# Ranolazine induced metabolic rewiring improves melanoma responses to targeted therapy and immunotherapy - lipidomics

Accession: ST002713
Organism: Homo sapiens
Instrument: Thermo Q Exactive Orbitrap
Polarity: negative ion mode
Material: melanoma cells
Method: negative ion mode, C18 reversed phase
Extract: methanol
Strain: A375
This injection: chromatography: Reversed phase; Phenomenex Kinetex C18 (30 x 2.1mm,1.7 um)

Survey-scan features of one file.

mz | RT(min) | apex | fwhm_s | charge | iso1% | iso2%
223.0196 | 1.79 | 8.1e3 | 4 | - | - | -
268.2000 | 1.80 | 2.8e4 | 18 | - | - | -
501.1348 | 1.80 | 1.3e4 | 5 | - | - | -
152.0343 | 1.80 | 1.1e4 | 62 | - | - | -
348.2759 | 1.80 | 1.1e4 | 6 | - | - | -
279.1639 | 1.80 | 4.3e4 | 5 | - | - | -
399.2755 | 1.80 | 2.0e4 | 18 | - | - | -
412.3184 | 1.80 | 1.8e4 | 3 | - | - | -
323.1690 | 1.80 | 1.3e4 | 10 | - | - | -
411.3118 | 1.80 | 8.4e3 | 4 | - | - | -
471.2239 | 1.80 | 8.0e3 | 4 | - | - | -
195.1134 | 1.80 | 7.9e3 | 4 | - | - | -
141.0544 | 1.82 | 1.3e4 | 3 | - | - | -
144.1100 | 1.82 | 9.6e3 | 11 | - | - | -
461.2762 | 1.82 | 9.5e3 | 6 | - | - | -
138.0549 | 1.82 | 8.8e3 | 5 | - | - | -
155.0816 | 1.82 | 8.1e3 | 6 | - | - | -
313.0788 | 1.82 | 4.6e4 | 10 | - | - | -
568.2678 | 1.82 | 1.2e4 | 2 | - | - | -
154.0500 | 1.82 | 8.7e3 | 4 | - | - | -
363.2030 | 1.82 | 8.6e3 | 4 | - | - | -
431.1924 | 1.82 | 7.9e3 | 5 | - | - | -
267.1968 | 1.83 | 1.6e5 | 17 | - | - | -
297.0473 | 1.83 | 3.2e4 | 11 | - | - | -
343.2491 | 1.83 | 1.6e4 | 46 | - | - | -
158.0813 | 1.83 | 9.6e3 | 6 | - | - | -
139.0390 | 1.83 | 9.5e3 | 57 | - | - | -
162.0596 | 1.83 | 9.3e3 | 2 | - | - | -
519.2812 | 1.83 | 8.6e3 | 4 | - | - | -
455.3018 | 1.83 | 6.8e3 | 5 | - | - | -
619.2895 | 1.84 | 6.3e4 | 3 | 1 | 35 | -
396.1462 | 1.84 | 2.1e4 | 5 | - | - | -
393.1720 | 1.84 | 1.6e4 | 5 | - | - | -
433.2445 | 1.84 | 9.7e3 | 28 | - | - | -
183.0112 | 1.84 | 7.9e3 | 2 | - | - | -
203.0292 | 1.84 | 7.3e3 | 3 | - | - | -
397.2266 | 1.84 | 1.1e5 | 5 | 1 | 19 | -
374.1399 | 1.84 | 2.1e4 | 8 | - | - | -
441.2858 | 1.84 | 8.7e3 | 2 | - | - | -
421.2811 | 1.84 | 8.3e3 | 2 | - | - | -
157.0973 | 1.84 | 8.1e3 | 5 | - | - | -
441.2529 | 1.85 | 6.8e4 | 4 | 1 | 23 | -
346.2600 | 1.85 | 2.3e4 | 9 | - | - | -
343.1764 | 1.85 | 1.4e4 | 37 | - | - | -
233.1546 | 1.85 | 7.1e4 | 4 | 1 | 17 | -
485.2789 | 1.85 | 4.5e4 | 4 | 1 | 28 | -
508.6731 | 1.85 | 1.8e4 | 5 | - | - | -
573.3303 | 1.85 | 1.8e4 | 7 | - | - | -
413.2547 | 1.85 | 9.0e3 | 4 | - | - | -
299.1139 | 1.85 | 9.0e3 | 12 | - | - | -
291.2003 | 1.86 | 1.2e4 | 7 | - | - | -
617.3568 | 1.86 | 9.4e3 | 2 | - | - | -
529.3043 | 1.87 | 2.3e4 | 5 | - | - | -
291.1606 | 1.87 | 1.5e4 | 3 | - | - | -
477.2703 | 1.87 | 1.4e4 | 14 | - | - | -
374.2913 | 1.87 | 1.3e4 | 2 | - | - | -
325.0787 | 1.87 | 1.1e4 | 59 | - | - | -
314.2422 | 1.87 | 1.4e4 | 14 | - | - | -
221.0816 | 1.87 | 8.5e3 | 3 | - | - | -
593.1227 | 1.87 | 8.3e3 | 4 | - | - | -
293.2126 | 1.88 | 2.7e4 | 16 | - | - | -
519.2969 | 1.88 | 1.6e4 | 10 | - | - | -
399.2391 | 1.88 | 1.3e4 | 41 | - | - | -
373.2232 | 1.88 | 9.8e3 | 3 | - | - | -
232.0613 | 1.88 | 9.1e3 | 4 | - | - | -
427.1977 | 1.88 | 8.9e3 | 3 | - | - | -
269.2264 | 1.88 | 8.7e3 | 4 | - | - | -
555.2726 | 1.89 | 2.1e4 | 3 | - | - | -
141.0545 | 1.89 | 1.3e4 | 4 | - | - | -
445.2965 | 1.89 | 9.9e3 | 2 | - | - | -
247.1703 | 1.89 | 9.9e3 | 2 | - | - | -
251.1290 | 1.89 | 9.3e3 | 4 | - | - | -
405.2132 | 1.89 | 8.8e3 | 4 | - | - | -
297.1710 | 1.89 | 8.5e3 | 3 | - | - | -
142.0499 | 1.89 | 8.1e3 | 5 | - | - | -
283.1665 | 1.89 | 7.6e3 | 4 | - | - | -
270.1645 | 1.89 | 7.4e3 | 52 | - | - | -
283.2807 | 1.89 | 7.1e3 | 6 | - | - | -
269.1973 | 1.89 | 1.2e4 | 11 | - | - | -
383.2441 | 1.89 | 9.1e3 | 2 | - | - | -
701.3336 | 1.90 | 1.8e4 | 5 | - | - | -
337.2377 | 1.90 | 1.3e4 | 39 | - | - | -
515.2862 | 1.90 | 9.8e3 | 11 | - | - | -
519.2804 | 1.90 | 7.7e3 | 2 | - | - | -
323.1902 | 1.91 | 2.2e4 | 4 | - | - | -
351.2158 | 1.91 | 2.0e4 | 14 | - | - | -
286.2108 | 1.91 | 1.1e4 | 18 | - | - | -
228.1685 | 1.91 | 1.0e4 | 4 | - | - | -
441.2860 | 1.91 | 1.0e4 | 8 | - | - | -
132.9223 | 1.91 | 7.8e3 | 5 | - | - | -
429.3338 | 1.91 | 4.3e4 | 5 | 1 | 26 | -
337.1849 | 1.91 | 1.3e4 | 5 | - | - | -
181.0975 | 1.91 | 1.3e4 | 5 | - | - | -
237.1495 | 1.91 | 1.2e4 | 26 | - | - | -
387.2393 | 1.91 | 1.0e4 | 2 | - | - | -
239.0671 | 1.91 | 7.8e3 | 4 | - | - | -
451.1513 | 1.92 | 3.5e4 | 4 | - | - | -
410.2372 | 1.92 | 1.8e4 | 3 | - | - | -
386.2374 | 1.92 | 1.6e4 | 4 | - | - | -
421.2267 | 1.92 | 1.5e4 | 2 | - | - | -
434.2367 | 1.92 | 1.4e4 | 2 | - | - | -
164.0344 | 1.92 | 1.1e4 | 2 | - | - | -
163.0755 | 1.92 | 8.9e3 | 5 | - | - | -
409.2962 | 1.92 | 8.9e3 | 5 | - | - | -
255.2468 | 1.93 | 2.0e4 | 30 | - | - | -
369.2197 | 1.93 | 1.7e4 | 3 | - | - | -
457.2811 | 1.93 | 1.4e4 | 33 | - | - | -
281.2125 | 1.94 | 4.3e4 | 16 | - | - | -
413.2914 | 1.94 | 2.0e4 | 16 | - | - | -
201.8585 | 1.94 | 2.0e4 | 72 | - | - | -
328.2578 | 1.94 | 1.2e4 | 14 | - | - | -
483.3694 | 1.94 | 1.0e4 | 5 | - | - | -
151.0503 | 1.94 | 9.2e3 | 13 | - | - | -
154.0500 | 1.94 | 8.5e3 | 6 | - | - | -
526.3154 | 1.95 | 8.2e4 | 3 | 1 | 24 | -
374.3278 | 1.95 | 5.6e4 | 4 | 1 | 20 | -
367.2158 | 1.95 | 2.2e4 | 4 | - | - | -
427.3431 | 1.95 | 1.9e4 | 18 | - | - | -
287.1867 | 1.95 | 1.2e4 | 50 | - | - | -
200.1368 | 1.95 | 1.1e4 | 20 | - | - | -
182.9207 | 1.95 | 1.1e4 | 51 | - | - | -
452.2787 | 1.95 | 1.1e4 | 2 | - | - | -
357.2649 | 1.95 | 1.0e4 | 9 | - | - | -
223.1701 | 1.95 | 9.5e3 | 5 | - | - | -
361.2236 | 1.95 | 9.5e3 | 15 | - | - | -
515.6810 | 1.96 | 5.5e4 | 4 | 2 | 40 | -
498.2630 | 1.96 | 4.6e4 | 3 | - | - | -
407.1875 | 1.96 | 1.9e4 | 5 | - | - | -
411.2405 | 1.96 | 1.9e4 | 13 | - | - | -
503.2866 | 1.96 | 1.2e4 | 6 | - | - | -
443.2653 | 1.96 | 1.1e4 | 27 | - | - | -
517.2655 | 1.96 | 8.9e3 | 7 | - | - | -
369.3010 | 1.96 | 7.5e3 | 7 | - | - | -
244.8971 | 1.96 | 8.5e4 | 53 | - | - | -
410.1621 | 1.96 | 2.1e4 | 4 | - | - | -
147.7879 | 1.96 | 1.3e4 | 3 | - | - | -
209.1543 | 1.96 | 1.1e4 | 55 | - | - | -
303.2332 | 1.96 | 9.8e3 | 3 | - | - | -
311.1870 | 1.96 | 9.3e3 | 6 | - | - | -
571.2899 | 1.97 | 3.0e4 | 4 | - | - | -
496.2688 | 1.97 | 1.4e4 | 6 | - | - | -
473.2758 | 1.97 | 1.3e4 | 54 | - | - | -
331.2129 | 1.97 | 1.3e4 | 8 | - | - | -
381.1135 | 1.97 | 1.1e4 | 2 | - | - | -
501.2707 | 1.97 | 9.6e3 | 5 | - | - | -
158.0813 | 1.97 | 9.5e3 | 5 | - | - | -
282.2159 | 1.97 | 8.5e3 | 6 | - | - | -
611.0373 | 1.98 | 2.7e4 | 2 | - | - | -
528.6889 | 1.98 | 2.6e4 | 3 | - | - | -
455.2666 | 1.98 | 1.2e4 | 9 | - | - | -
411.3481 | 1.98 | 1.2e4 | 7 | - | - | -
232.9753 | 1.98 | 1.1e4 | 3 | - | - | -
383.2442 | 1.98 | 1.1e4 | 5 | - | - | -
397.2593 | 1.98 | 8.7e3 | 8 | - | - | -
339.2542 | 1.98 | 1.8e4 | 27 | - | - | -
621.3051 | 1.98 | 1.3e4 | 7 | - | - | -
761.3904 | 1.98 | 1.1e4 | 2 | - | - | -
138.0549 | 1.98 | 9.2e3 | 7 | - | - | -
522.2840 | 1.99 | 1.1e5 | 4 | 1 | 28 | -
403.2704 | 2.00 | 5.4e4 | 20 | - | - | -
471.2964 | 2.00 | 1.0e4 | 5 | - | - | -
221.0816 | 2.00 | 9.7e3 | 6 | - | - | -
499.3278 | 2.00 | 9.4e3 | 14 | - | - | -
378.2419 | 2.00 | 4.0e4 | 4 | - | - | -
362.2371 | 2.00 | 2.0e4 | 2 | - | - | -
441.3589 | 2.00 | 1.4e4 | 9 | - | - | -
517.3018 | 2.00 | 1.1e4 | 36 | - | - | -
355.2129 | 2.00 | 1.0e4 | 4 | - | - | -
450.2629 | 2.01 | 3.5e4 | 7 | - | - | -
369.2649 | 2.01 | 2.2e4 | 25 | - | - | -
567.2983 | 2.01 | 1.9e4 | 4 | - | - | -
238.9126 | 2.01 | 1.5e4 | 66 | - | - | -
174.8602 | 2.01 | 1.4e4 | 31 | - | - | -
429.2495 | 2.01 | 1.2e4 | 13 | - | - | -
152.0343 | 2.01 | 8.7e3 | 5 | - | - | -
552.3311 | 2.02 | 7.9e4 | 5 | 1 | 29 | -
510.3203 | 2.02 | 2.5e4 | 4 | 1 | 36 | -
141.0546 | 2.02 | 1.5e4 | 8 | - | - | -
526.2531 | 2.02 | 1.2e4 | 18 | - | - | -
132.8990 | 2.02 | 1.1e4 | 18 | - | - | -
139.0390 | 2.02 | 9.5e3 | 2 | - | - | -
503.2502 | 2.02 | 8.9e3 | 3 | - | - | -
231.1237 | 2.02 | 8.8e3 | 11 | - | - | -
179.0554 | 2.02 | 8.1e3 | 4 | - | - | -
337.2059 | 2.02 | 1.3e5 | 3 | 1 | 21 | -
333.2286 | 2.02 | 1.0e5 | 3 | 1 | 20 | -
597.3054 | 2.02 | 7.5e4 | 6 | 1 | 32 | -
483.2735 | 2.02 | 1.3e4 | 4 | - | - | -
297.2800 | 2.02 | 8.7e3 | 5 | - | - | -
469.3172 | 2.02 | 8.3e3 | 4 | - | - | -
221.1544 | 2.03 | 2.6e4 | 6 | - | - | -
345.1921 | 2.03 | 1.3e4 | 11 | - | - | -
281.1747 | 2.03 | 1.3e4 | 16 | - | - | -
439.3068 | 2.03 | 1.1e4 | 17 | - | - | -
373.2234 | 2.03 | 1.0e4 | 6 | - | - | -
381.2646 | 2.03 | 9.3e3 | 4 | - | - | -
250.1449 | 2.04 | 6.9e4 | 4 | - | - | -
509.2888 | 2.04 | 4.3e4 | 3 | - | - | -
198.9037 | 2.04 | 4.2e4 | 52 | - | - | -
144.1101 | 2.04 | 1.0e4 | 7 | - | - | -
307.1951 | 2.05 | 6.7e4 | 4 | 1 | 17 | -
626.3471 | 2.05 | 1.6e4 | 6 | - | - | -
289.1659 | 2.05 | 1.3e4 | 3 | - | - | -
404.2738 | 2.05 | 1.4e4 | 18 | - | - | -
297.1711 | 2.05 | 1.2e4 | 12 | - | - | -
333.1922 | 2.05 | 8.5e3 | 3 | - | - | -
381.2319 | 2.06 | 8.0e4 | 3 | 1 | 24 | -
409.2363 | 2.06 | 2.0e4 | 3 | - | - | -
388.2531 | 2.07 | 1.1e5 | 3 | 1 | 25 | -
408.2521 | 2.07 | 2.4e4 | 3 | - | - | -
602.3465 | 2.07 | 1.9e4 | 4 | - | - | -
365.2696 | 2.07 | 1.2e4 | 17 | - | - | -
232.0614 | 2.07 | 1.0e4 | 7 | - | - | -
425.2581 | 2.07 | 5.5e4 | 3 | 1 | 22 | -
613.0329 | 2.07 | 1.8e4 | 4 | - | - | -
424.1778 | 2.07 | 1.6e4 | 2 | - | - | -
415.2706 | 2.07 | 1.6e4 | 21 | - | - | -
156.0657 | 2.07 | 9.8e3 | 4 | - | - | -
515.2859 | 2.07 | 8.2e3 | 6 | - | - | -
358.2422 | 2.08 | 3.3e4 | 2 | - | - | -
469.2835 | 2.08 | 3.2e4 | 4 | - | - | -
321.2202 | 2.08 | 3.0e4 | 9 | - | - | -
513.3090 | 2.08 | 2.3e4 | 5 | - | - | -
407.2200 | 2.08 | 2.3e4 | 5 | - | - | -
540.3313 | 2.08 | 1.6e4 | 2 | - | - | -
457.2448 | 2.08 | 1.4e4 | 27 | - | - | -
137.8907 | 2.08 | 1.0e4 | 6 | - | - | -
235.1338 | 2.08 | 9.0e3 | 8 | - | - | -
425.2910 | 2.09 | 1.2e4 | 4 | - | - | -
477.2702 | 2.09 | 1.1e4 | 11 | - | - | -
158.0813 | 2.09 | 8.8e3 | 5 | - | - | -
1395.7508 | 2.10 | 2.4e4 | 4 | 3 | 194 | -
557.3348 | 2.10 | 1.9e4 | 7 | - | - | -
141.0545 | 2.10 | 1.5e4 | 6 | - | - | -
633.3081 | 2.10 | 1.4e4 | 2 | - | - | -
149.0086 | 2.11 | 4.8e4 | 4 | - | - | -
476.2786 | 2.11 | 2.9e4 | 8 | - | - | -
578.3466 | 2.11 | 2.3e4 | 9 | - | - | -
419.3020 | 2.11 | 1.2e4 | 5 | - | - | -
143.0452 | 2.11 | 1.2e4 | 13 | - | - | -
165.8365 | 2.11 | 1.0e4 | 11 | - | - | -
303.2332 | 2.11 | 9.9e3 | 5 | - | - | -
316.2130 | 2.11 | 9.2e3 | 3 | - | - | -
311.1869 | 2.11 | 7.7e3 | 4 | - | - | -
165.0400 | 2.11 | 6.9e4 | 4 | - | - | -
541.3753 | 2.11 | 8.8e3 | 4 | - | - | -
524.3361 | 2.12 | 8.4e4 | 4 | 1 | 30 | -
376.3072 | 2.12 | 2.0e4 | 4 | - | - | -
401.2545 | 2.12 | 1.4e4 | 33 | - | - | -
453.3224 | 2.12 | 1.1e4 | 8 | - | - | -
266.1515 | 2.12 | 1.0e4 | 7 | - | - | -
309.2437 | 2.13 | 1.6e4 | 22 | - | - | -
149.0598 | 2.13 | 1.5e4 | 118 | - | - | -
447.1343 | 2.13 | 1.0e4 | 4 | - | - | -
163.0756 | 2.13 | 9.9e3 | 9 | - | - | -
317.9769 | 2.13 | 9.1e3 | 4 | - | - | -
152.0343 | 2.13 | 8.7e3 | 2 | - | - | -
371.2806 | 2.13 | 3.7e4 | 9 | - | - | -
683.3232 | 2.13 | 1.3e4 | 2 | - | - | -
373.2962 | 2.13 | 1.2e4 | 8 | - | - | -
299.2593 | 2.14 | 1.5e5 | 23 | 1 | 21 | -
417.2863 | 2.14 | 4.3e4 | 7 | - | - | -
351.2220 | 2.14 | 4.0e4 | 3 | - | - | -
566.3470 | 2.14 | 2.6e4 | 4 | - | - | -
552.2740 | 2.14 | 2.1e4 | 3 | - | - | -
464.2785 | 2.14 | 1.2e4 | 3 | - | - | -
305.1611 | 2.14 | 1.2e4 | 13 | - | - | -
149.0710 | 2.14 | 1.2e4 | 7 | - | - | -
363.2030 | 2.14 | 1.0e4 | 6 | - | - | -
285.2437 | 2.14 | 3.4e4 | 26 | - | - | -
528.2735 | 2.14 | 3.0e4 | 3 | - | - | -
373.2234 | 2.14 | 1.3e4 | 6 | - | - | -
253.1082 | 2.14 | 1.3e4 | 32 | - | - | -
483.3329 | 2.14 | 1.2e4 | 17 | - | - | -
150.0663 | 2.14 | 1.2e4 | 8 | - | - | -
285.0984 | 2.14 | 1.1e4 | 2 | - | - | -
399.3118 | 2.14 | 1.0e4 | 5 | - | - | -
457.2812 | 2.14 | 9.9e3 | 3 | - | - | -
275.1141 | 2.14 | 9.1e3 | 3 | - | - | -
170.0815 | 2.14 | 8.9e3 | 3 | - | - | -
526.2944 | 2.15 | 1.5e5 | 4 | 1 | 31 | -
429.2861 | 2.15 | 3.7e4 | 10 | - | - | -
329.1973 | 2.15 | 1.9e4 | 18 | - | - | -
426.3312 | 2.15 | 1.2e4 | 3 | - | - | -
261.1346 | 2.15 | 9.9e3 | 5 | - | - | -
517.2659 | 2.15 | 9.9e3 | 7 | - | - | -
321.2108 | 2.16 | 6.8e4 | 3 | - | - | -
422.2683 | 2.16 | 1.9e4 | 8 | - | - | -
186.1210 | 2.16 | 1.3e4 | 85 | - | - | -
325.1659 | 2.16 | 1.2e4 | 6 | - | - | -
231.1237 | 2.16 | 9.5e3 | 3 | - | - | -
511.3641 | 2.16 | 8.7e3 | 3 | - | - | -
395.2471 | 2.17 | 2.8e4 | 4 | - | - | -
137.0233 | 2.17 | 1.1e4 | 5 | - | - | -
299.0064 | 2.17 | 1.0e4 | 2 | - | - | -
337.2379 | 2.17 | 1.0e4 | 6 | - | - | -
401.3024 | 2.17 | 1.0e4 | 2 | - | - | -
549.3675 | 2.17 | 2.9e4 | 3 | - | - | -
177.0913 | 2.17 | 1.7e4 | 105 | - | - | -
477.2703 | 2.17 | 1.2e4 | 3 | - | - | -
325.0788 | 2.17 | 1.0e4 | 5 | - | - | -
237.1495 | 2.17 | 9.8e3 | 7 | - | - | -
439.2732 | 2.18 | 2.3e4 | 4 | - | - | -
353.2162 | 2.18 | 2.0e4 | 5 | - | - | -
358.2965 | 2.18 | 1.1e4 | 2 | - | - | -
313.2751 | 2.19 | 3.6e4 | 14 | - | - | -
502.2951 | 2.19 | 1.9e4 | 7 | - | - | -
483.2990 | 2.19 | 1.7e4 | 2 | - | - | -
179.6174 | 2.19 | 1.2e4 | 4 | - | - | -
369.1921 | 2.19 | 1.4e4 | 16 | - | - | -
150.0663 | 2.19 | 1.1e4 | 3 | - | - | -
425.1841 | 2.19 | 1.0e4 | 6 | - | - | -
182.0816 | 2.19 | 1.0e4 | 4 | - | - | -
144.1100 | 2.19 | 9.8e3 | 4 | - | - | -
379.2469 | 2.20 | 3.6e4 | 6 | - | - | -
457.3661 | 2.20 | 3.1e4 | 4 | - | - | -
372.1608 | 2.20 | 1.6e4 | 9 | - | - | -
303.1450 | 2.20 | 1.3e4 | 16 | - | - | -
259.9518 | 2.20 | 1.0e4 | 6 | - | - | -
480.3098 | 2.21 | 1.0e5 | 3 | 1 | 28 | -
359.2443 | 2.21 | 8.5e4 | 4 | - | - | -
540.3315 | 2.21 | 3.4e4 | 3 | 1 | 44 | -
595.3190 | 2.21 | 3.1e4 | 3 | - | - | -
397.2961 | 2.21 | 2.1e4 | 25 | - | - | -
467.3376 | 2.21 | 2.1e4 | 23 | - | - | -
451.3433 | 2.21 | 1.4e4 | 17 | - | - | -
144.0656 | 2.21 | 1.2e4 | 12 | - | - | -
163.0755 | 2.21 | 1.0e4 | 4 | - | - | -
283.2482 | 2.21 | 8.6e3 | 5 | - | - | -
466.3304 | 2.22 | 3.7e4 | 4 | - | - | -
636.3500 | 2.22 | 2.2e4 | 3 | - | - | -
557.3197 | 2.22 | 2.0e4 | 3 | - | - | -
127.0388 | 2.22 | 1.4e4 | 111 | - | - | -
287.2232 | 2.22 | 9.7e3 | 4 | - | - | -
390.2688 | 2.22 | 4.4e4 | 3 | - | - | -
383.3283 | 2.22 | 1.9e4 | 2 | - | - | -
638.3691 | 2.22 | 1.2e4 | 2 | - | - | -
402.3594 | 2.22 | 1.2e4 | 3 | - | - | -
517.3021 | 2.22 | 1.1e4 | 4 | - | - | -
200.8584 | 2.23 | 7.8e4 | 78 | - | - | -
637.3962 | 2.23 | 3.7e4 | 3 | - | - | -
340.2941 | 2.23 | 3.7e4 | 14 | - | - | -
750.4076 | 2.23 | 2.2e4 | 3 | - | - | -
483.4060 | 2.23 | 1.7e4 | 10 | - | - | -
373.2600 | 2.23 | 1.5e4 | 4 | - | - | -
321.2437 | 2.24 | 1.6e4 | 12 | - | - | -
151.0390 | 2.24 | 1.5e4 | 118 | - | - | -
621.3338 | 2.24 | 1.5e4 | 2 | - | - | -
411.2392 | 2.24 | 1.4e4 | 5 | - | - | -
449.2395 | 2.24 | 1.2e4 | 4 | - | - | -
345.2285 | 2.24 | 1.2e5 | 4 | 1 | 18 | -
687.4123 | 2.24 | 3.9e4 | 3 | 1 | 40 | -
405.2860 | 2.24 | 1.5e4 | 2 | - | - | -
409.2962 | 2.24 | 1.4e4 | 15 | - | - | -
365.2372 | 2.24 | 1.4e4 | 2 | - | - | -
520.3859 | 2.25 | 2.1e4 | 3 | - | - | -
182.9496 | 2.25 | 1.2e4 | 4 | - | - | -
191.1282 | 2.26 | 3.6e4 | 7 | - | - | -
506.3252 | 2.26 | 3.6e4 | 5 | - | - | -
617.3127 | 2.26 | 1.9e4 | 2 | - | - | -
571.3494 | 2.26 | 1.6e4 | 10 | - | - | -
177.1125 | 2.26 | 1.6e4 | 5 | - | - | -
251.2017 | 2.26 | 4.2e4 | 10 | - | - | -
149.0810 | 2.26 | 2.0e4 | 16 | - | - | -
141.0546 | 2.26 | 1.4e4 | 18 | - | - | -
311.2957 | 2.26 | 1.1e4 | 3 | - | - | -
596.3573 | 2.28 | 1.8e4 | 2 | - | - | -
372.2756 | 2.28 | 1.3e4 | 2 | - | - | -
492.3464 | 2.28 | 9.1e4 | 6 | 1 | 31 | -
299.2018 | 2.28 | 3.1e4 | 4 | - | - | -
528.3099 | 2.28 | 2.9e4 | 3 | - | - | -
409.3441 | 2.28 | 2.4e4 | 2 | - | - | -
489.2710 | 2.28 | 1.7e4 | 25 | - | - | -
375.2390 | 2.28 | 1.1e4 | 3 | - | - | -
538.3519 | 2.29 | 1.3e5 | 4 | 1 | 33 | -
314.2422 | 2.29 | 1.7e4 | 20 | - | - | -
381.3015 | 2.29 | 1.6e4 | 20 | - | - | -
355.2129 | 2.29 | 1.4e4 | 19 | - | - | -
223.1337 | 2.29 | 1.4e4 | 83 | - | - | -
517.2657 | 2.29 | 1.4e4 | 4 | - | - | -
427.2339 | 2.29 | 1.4e4 | 15 | - | - | -
489.2344 | 2.29 | 1.2e4 | 4 | - | - | -
357.2649 | 2.29 | 1.2e4 | 3 | - | - | -
347.2441 | 2.30 | 1.2e5 | 3 | 1 | 17 | -
427.1601 | 2.30 | 7.7e4 | 3 | 1 | 28 | -
401.1638 | 2.30 | 5.4e4 | 3 | - | - | -
337.2155 | 2.30 | 3.6e4 | 2 | - | - | -
417.2501 | 2.30 | 1.5e4 | 17 | - | - | -
339.1819 | 2.30 | 1.3e4 | 5 | - | - | -
526.2526 | 2.30 | 1.3e4 | 11 | - | - | -
525.4163 | 2.30 | 1.3e4 | 6 | - | - | -
423.3121 | 2.30 | 1.3e4 | 13 | - | - | -
512.1377 | 2.30 | 1.3e4 | 2 | - | - | -
373.1506 | 2.30 | 1.2e4 | 3 | - | - | -
539.3956 | 2.30 | 1.0e4 | 3 | - | - | -
311.2595 | 2.31 | 9.0e4 | 12 | - | - | -
129.0909 | 2.31 | 5.9e4 | 146 | - | - | -
215.1284 | 2.31 | 4.3e4 | 20 | - | - | -
585.3644 | 2.31 | 2.4e4 | 6 | - | - | -
461.3498 | 2.31 | 2.2e4 | 2 | - | - | -
